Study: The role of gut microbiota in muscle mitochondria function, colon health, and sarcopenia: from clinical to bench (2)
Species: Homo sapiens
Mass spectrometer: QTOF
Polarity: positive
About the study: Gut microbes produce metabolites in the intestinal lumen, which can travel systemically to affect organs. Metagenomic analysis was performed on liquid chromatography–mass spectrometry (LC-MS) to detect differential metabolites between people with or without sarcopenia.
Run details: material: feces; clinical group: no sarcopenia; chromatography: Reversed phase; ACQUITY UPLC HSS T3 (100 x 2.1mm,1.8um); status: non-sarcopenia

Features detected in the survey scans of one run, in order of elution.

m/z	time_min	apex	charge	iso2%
166.087	1.14	4.9e2	-	-
130.050	1.14	4.8e2	-	-
227.138	1.14	4.7e2	-	-
184.116	1.14	3.5e2	-	-
84.045	1.15	4.3e2	-	-
209.964	1.15	7.8e2	-	-
220.119	1.15	7.2e2	-	-
166.123	1.15	5.8e2	-	-
258.992	1.15	3.9e2	-	-
215.102	1.16	5.9e2	-	-
194.962	1.16	2.9e2	-	-
126.022	1.16	2.8e2	-	-
164.107	1.17	8.2e2	-	-
196.097	1.17	5.6e2	-	-
104.107	1.17	5.2e2	-	-
258.180	1.17	4.0e2	-	-
247.129	1.17	3.3e2	-	-
77.039	1.18	7.5e2	-	-
144.125	1.18	4.3e2	-	-
173.079	1.20	5.3e2	-	-
142.122	1.20	3.8e2	-	-
305.055	1.20	3.6e2	-	-
140.070	1.20	3.3e2	-	-
325.994	1.21	4.5e2	-	-
251.009	1.22	5.0e2	-	-
190.988	1.22	4.6e2	-	-
142.097	1.23	8.3e2	-	-
251.137	1.23	7.2e2	-	-
95.998	1.23	4.8e2	-	-
136.014	1.23	3.8e2	-	-
135.030	1.23	3.2e2	-	-
202.033	1.24	5.0e2	-	-
221.027	1.24	4.6e2	-	-
113.994	1.25	6.3e2	-	-
283.057	1.25	6.3e2	-	-
141.989	1.25	3.8e2	-	-
314.005	1.25	2.8e2	-	-
156.980	1.25	7.8e2	-	-
240.087	1.25	7.6e2	-	-
178.089	1.25	5.8e2	-	-
167.022	1.25	4.9e2	-	-
222.113	1.26	4.9e2	-	-
166.073	1.26	4.2e2	-	-
209.129	1.26	3.4e2	-	-
274.107	1.27	6.9e2	-	-
257.977	1.27	2.8e2	-	-
231.084	1.28	6.3e2	-	-
217.154	1.28	5.2e2	-	-
204.008	1.28	4.2e2	-	-
234.135	1.28	3.8e2	-	-
135.068	1.29	5.8e2	-	-
267.057	1.29	5.1e2	-	-
210.135	1.29	4.9e2	-	-
192.018	1.29	4.0e2	-	-
56.966	1.29	3.8e2	-	-
173.067	1.30	5.7e2	-	-
159.029	1.30	5.3e2	-	-
559.149	1.30	5.0e2	-	-
94.041	1.30	4.1e2	-	-
110.035	1.30	5.0e2	-	-
177.993	1.30	3.9e2	-	-
128.107	1.30	3.2e2	-	-
201.101	1.30	3.0e2	-	-
208.096	1.31	4.5e2	-	-
151.062	1.31	3.8e2	-	-
150.091	1.31	3.2e2	-	-
367.054	1.31	3.0e2	-	-
306.080	1.32	7.8e2	-	-
100.076	1.33	6.1e2	-	-
203.139	1.33	4.5e2	-	-
198.087	1.33	3.7e2	-	-
322.054	1.34	2.7e2	-	-
258.992	1.35	3.5e2	-	-
160.097	1.36	4.0e2	-	-
208.133	1.36	3.1e2	-	-
110.061	1.37	3.8e2	-	-
182.080	1.37	3.0e2	-	-
91.015	1.39	3.1e2	-	-
111.044	1.40	4.6e2	-	-
234.135	1.41	5.3e2	-	-
194.962	1.41	3.8e2	-	-
56.966	1.41	3.1e2	-	-
140.951	1.41	2.6e2	-	-
229.118	1.43	7.7e2	-	-
217.155	1.43	6.3e2	-	-
126.022	1.43	5.2e2	-	-
94.041	1.43	2.7e2	-	-
210.076	1.44	4.1e2	-	-
84.081	1.44	3.4e2	-	-
86.060	1.45	5.2e2	-	-
224.128	1.45	4.7e2	-	-
151.062	1.45	4.6e2	-	-
107.967	1.45	3.0e2	-	-
74.932	1.45	2.8e2	-	-
136.924	1.46	4.7e2	-	-
259.202	1.47	5.8e2	-	-
173.079	1.48	4.2e2	-	-
244.129	1.49	4.0e2	-	-
95.061	1.50	8.7e2	-	-
188.107	1.50	8.5e2	-	-
112.087	1.50	6.6e2	-	-
196.097	1.50	3.9e2	-	-
189.992	1.50	3.5e2	-	-
215.990	1.50	2.7e2	-	-
166.087	1.51	3.6e2	-	-
177.948	1.53	5.8e2	-	-
131.930	1.54	7.6e2	-	-
287.972	1.54	3.6e2	-	-
246.995	1.55	5.3e2	-	-
126.999	1.55	3.5e2	-	-
205.970	1.55	6.4e2	-	-
158.081	1.56	4.7e2	-	-
184.060	1.56	4.4e2	-	-
245.161	1.57	3.8e2	-	-
245.186	1.58	3.6e2	-	-
91.015	1.59	3.6e2	-	-
194.118	1.60	3.8e2	-	-
200.023	1.60	4.9e2	-	-
208.096	1.60	4.3e2	-	-
189.991	1.60	4.1e2	-	-
94.041	1.60	3.2e2	-	-
90.903	1.61	2.5e2	-	-
145.008	1.62	8.0e2	-	-
78.023	1.62	3.8e2	-	-
61.527	1.62	3.5e2	-	-
387.126	1.63	5.9e2	-	-
190.988	1.63	3.8e2	-	-
200.092	1.63	3.4e2	-	-
163.087	1.63	3.1e2	-	-
192.065	1.64	3.2e2	-	-
382.149	1.64	2.9e2	-	-
209.964	1.64	2.3e2	-	-
150.092	1.65	5.3e2	-	-
127.956	1.65	3.7e2	-	-
70.992	1.65	3.2e2	-	-
81.070	1.65	2.8e2	-	-
141.040	1.65	7.1e2	-	-
211.108	1.65	5.5e2	-	-
158.938	1.65	5.5e2	-	-
128.951	1.65	4.5e2	-	-
159.970	1.65	3.8e2	-	-
100.944	1.66	4.0e2	-	-
273.181	1.66	3.3e2	-	-
133.928	1.66	3.2e2	-	-
262.981	1.66	2.6e2	-	-
180.101	1.67	7.6e2	-	-
171.966	1.67	7.4e2	-	-
70.958	1.68	8.8e2	-	-
113.964	1.68	7.3e2	-	-
112.953	1.68	6.4e2	-	-
159.993	1.68	4.6e2	-	-
260.160	1.68	4.2e2	-	-
217.038	1.68	3.5e2	-	-
140.951	1.69	3.4e2	-	-
122.096	1.70	3.9e2	-	-
140.093	1.71	6.6e2	-	-
224.097	1.71	4.7e2	-	-
171.981	1.72	8.6e2	-	-
203.139	1.72	6.5e2	-	-
119.036	1.72	6.4e2	-	-
87.045	1.72	4.2e2	-	-
292.140	1.72	4.0e2	-	-
172.096	1.72	3.9e2	-	-
212.091	1.72	3.3e2	-	-
212.023	1.73	4.5e2	-	-
107.967	1.73	3.3e2	-	-
143.019	1.74	5.1e2	-	-
219.133	1.74	4.5e2	-	-
231.017	1.74	4.1e2	-	-
189.124	1.74	7.5e2	-	-
160.076	1.74	4.7e2	-	-
227.103	1.74	4.6e2	-	-
452.174	1.74	4.4e2	-	-
177.013	1.74	4.1e2	-	-
191.081	1.74	3.7e2	-	-
101.060	1.74	3.7e2	-	-
187.083	1.74	3.5e2	-	-
298.115	1.75	7.8e2	-	-
170.003	1.75	5.0e2	-	-
281.149	1.75	3.3e2	-	-
238.107	1.76	8.1e2	-	-
166.073	1.76	7.8e2	-	-
56.966	1.76	4.7e2	-	-
239.112	1.76	4.5e2	-	-
457.130	1.76	4.0e2	-	-
265.117	1.76	2.5e2	-	-
88.076	1.78	6.3e2	-	-
182.081	1.78	5.2e2	-	-
313.089	1.78	3.8e2	-	-
85.029	1.78	2.8e2	-	-
279.142	1.78	2.7e2	-	-
155.070	1.78	2.3e2	-	-
87.925	1.79	4.4e2	-	-
132.958	1.79	4.0e2	-	-
255.084	1.79	3.5e2	-	-
53.020	1.80	6.9e2	-	-
170.081	1.80	5.2e2	-	-
260.160	1.80	4.6e2	-	-
127.956	1.80	3.6e2	-	-
228.134	1.80	3.4e2	-	-
188.068	1.80	3.1e2	-	-
93.070	1.81	8.8e2	-	-
204.033	1.81	8.6e2	-	-
267.028	1.81	8.4e2	-	-
387.125	1.81	6.2e2	-	-
253.116	1.81	6.0e2	-	-
243.133	1.81	5.9e2	-	-
497.162	1.81	5.9e2	-	-
210.050	1.81	5.8e2	-	-
105.044	1.81	4.7e2	-	-
280.026	1.81	3.7e2	-	-
143.071	1.81	2.8e2	-	-
324.144	1.81	2.7e2	-	-
275.196	1.82	9.0e2	-	-
339.039	1.82	6.6e2	-	-
175.007	1.82	6.2e2	-	-
111.984	1.82	5.3e2	-	-
232.154	1.82	5.1e2	-	-
249.082	1.82	3.8e2	-	-
200.092	1.82	2.5e2	-	-
215.139	1.83	4.2e2	-	-
237.123	1.83	4.1e2	-	-
248.078	1.83	3.5e2	-	-
178.123	1.84	8.3e2	-	-
153.979	1.84	4.2e2	-	-
226.108	1.84	3.8e2	-	-
272.936	1.84	3.5e2	-	-
390.652	1.84	3.2e2	-	-
186.035	1.84	3.0e2	-	-
393.172	1.84	4.8e2	-	-
211.098	1.84	3.6e2	-	-
282.120	1.85	7.0e2	-	-
102.969	1.86	8.6e2	-	-
151.062	1.86	8.3e2	-	-
191.023	1.86	6.0e2	-	-
254.103	1.86	3.9e2	-	-
272.186	1.87	6.1e2	-	-
304.165	1.87	5.3e2	-	-
206.080	1.87	3.6e2	-	-
124.964	1.87	3.0e2	-	-
309.181	1.88	8.2e2	-	-
125.026	1.88	6.4e2	-	-
70.065	1.88	4.4e2	-	-
256.118	1.88	4.3e2	-	-
127.050	1.89	5.7e2	-	-
139.075	1.89	4.6e2	-	-
189.992	1.89	3.9e2	-	-
233.150	1.89	6.2e2	-	-
289.939	1.89	5.1e2	-	-
261.144	1.89	4.3e2	-	-
319.136	1.89	4.0e2	-	-
83.051	1.89	2.6e2	-	-
203.139	1.90	6.7e2	-	-
203.058	1.90	4.7e2	-	-
142.954	1.90	4.2e2	-	-
281.149	1.90	3.4e2	-	-
253.154	1.91	3.7e2	-	-
141.005	1.91	3.6e2	-	-
217.038	1.91	3.5e2	-	-
457.130	1.91	2.8e2	-	-
265.118	1.92	3.6e2	-	-
153.091	1.92	3.5e2	-	-
71.953	1.93	7.2e2	-	-
266.105	1.93	3.9e2	-	-
127.075	1.93	3.8e2	-	-
268.104	1.93	3.5e2	-	-
90.903	1.93	2.9e2	-	-
204.103	1.93	2.8e2	-	-
69.995	1.94	7.6e2	-	-
126.066	1.94	6.1e2	-	-
168.077	1.94	5.3e2	-	-
220.097	1.94	3.7e2	-	-
155.070	1.94	3.6e2	-	-
222.077	1.94	3.0e2	-	-
86.061	1.94	3.6e2	-	-
69.516	1.95	5.0e2	-	-
331.950	1.95	4.6e2	-	-
133.927	1.95	3.0e2	-	-
269.113	1.96	6.0e2	-	-
180.101	1.96	5.8e2	-	-
187.976	1.96	4.2e2	-	-
173.129	1.96	3.9e2	-	-
87.925	1.96	2.8e2	-	-
198.043	1.97	7.8e2	-	-
390.653	1.97	5.9e2	-	-
264.134	1.97	5.0e2	-	-
210.112	1.97	4.4e2	-	-
180.088	1.97	4.0e2	-	-
126.999	1.97	3.4e2	-	-
112.991	1.98	6.8e2	-	-
169.085	1.98	6.1e2	-	-
164.107	1.98	4.5e2	-	-
237.098	1.98	3.5e2	-	-
171.981	1.98	3.1e2	-	-
94.041	1.98	3.0e2	-	-
260.091	1.99	6.7e2	-	-
195.113	1.99	6.4e2	-	-
107.967	1.99	3.7e2	-	-
80.025	1.99	2.5e2	-	-
194.104	1.99	6.5e2	-	-
184.107	1.99	3.5e2	-	-
91.015	1.99	3.2e2	-	-
279.135	2.00	4.7e2	-	-
226.108	2.00	3.2e2	-	-
332.150	2.00	3.1e2	-	-
159.149	2.01	7.8e2	-	-
231.170	2.01	7.2e2	-	-
142.123	2.01	7.2e2	-	-
448.203	2.01	4.9e2	-	-
265.117	2.01	2.6e2	-	-
137.046	2.02	3.0e2	-	-
227.102	2.02	3.0e2	-	-
111.044	2.03	7.6e2	-	-
278.102	2.03	6.6e2	-	-
239.139	2.03	5.8e2	-	-
155.070	2.03	3.9e2	-	-
86.061	2.03	3.7e2	-	-
115.953	2.03	3.5e2	-	-
295.165	2.04	7.7e2	-	-
177.013	2.04	5.7e2	-	-
269.100	2.04	5.2e2	-	-
207.113	2.04	4.4e2	-	-
152.986	2.04	3.5e2	-	-
254.102	2.04	3.5e2	-	-
245.982	2.04	7.4e2	-	-
231.017	2.04	5.5e2	-	-
212.023	2.04	5.2e2	-	-
124.991	2.04	4.6e2	-	-
232.154	2.04	4.1e2	-	-
181.086	2.04	3.9e2	-	-
81.070	2.05	4.4e2	-	-
222.076	2.05	4.4e2	-	-
267.135	2.05	4.1e2	-	-
273.192	2.06	7.3e2	-	-
202.108	2.06	6.7e2	-	-
90.056	2.06	4.1e2	-	-
258.067	2.07	7.5e2	-	-
215.991	2.07	3.7e2	-	-
87.925	2.07	3.1e2	-	-
145.585	2.07	3.1e2	-	-
74.932	2.07	2.3e2	-	-
354.151	2.08	7.2e2	-	-
56.966	2.08	3.7e2	-	-
293.186	2.09	4.7e2	-	-
72.081	2.09	8.1e2	-	-
280.177	2.09	4.9e2	-	-
165.054	2.09	2.9e2	-	-
387.125	2.11	3.7e2	-	-
234.124	2.12	2.8e2	-	-
218.081	2.13	5.1e2	-	-
70.992	2.13	3.2e2	-	-
127.956	2.13	3.1e2	-	-
259.939	2.13	3.0e2	-	-
338.967	2.13	2.7e2	-	-
251.974	2.14	3.3e2	-	-
306.181	2.14	6.7e2	-	-
271.081	2.14	6.5e2	-	-
187.087	2.14	4.8e2	-	-
293.063	2.15	4.4e2	-	-
319.133	2.15	4.4e2	-	-
298.176	2.15	4.2e2	-	-
168.982	2.15	2.4e2	-	-
272.937	2.16	3.9e2	-	-
213.099	2.17	5.0e2	-	-
207.088	2.17	4.9e2	-	-
159.992	2.17	4.6e2	-	-
175.028	2.18	7.5e2	-	-
253.153	2.18	2.5e2	-	-
238.070	2.19	8.4e2	-	-
417.138	2.19	3.8e2	-	-
68.995	2.19	7.4e2	-	-
173.165	2.19	6.5e2	-	-
142.954	2.19	3.1e2	-	-
274.107	2.20	4.9e2	-	-
216.124	2.20	3.2e2	-	-
217.038	2.20	2.3e2	-	-
293.186	2.21	4.1e2	-	-
61.527	2.21	3.2e2	-	-
103.039	2.22	8.8e2	-	-
112.087	2.22	6.3e2	-	-
185.081	2.22	4.8e2	-	-
220.117	2.22	4.7e2	-	-
137.060	2.22	3.8e2	-	-
306.173	2.22	3.6e2	-	-
107.967	2.22	3.5e2	-	-
215.091	2.22	3.4e2	-	-
254.102	2.23	6.7e2	-	-
95.061	2.23	5.3e2	-	-
255.133	2.23	7.0e2	-	-
139.075	2.23	5.6e2	-	-
197.080	2.23	4.7e2	-	-
136.923	2.23	4.6e2	-	-
175.122	2.23	4.3e2	-	-
262.981	2.23	3.2e2	-	-
171.981	2.23	3.0e2	-	-
208.133	2.24	6.8e2	-	-
84.081	2.24	3.8e2	-	-
188.067	2.25	8.4e2	-	-
302.139	2.25	4.6e2	-	-
251.138	2.25	3.9e2	-	-
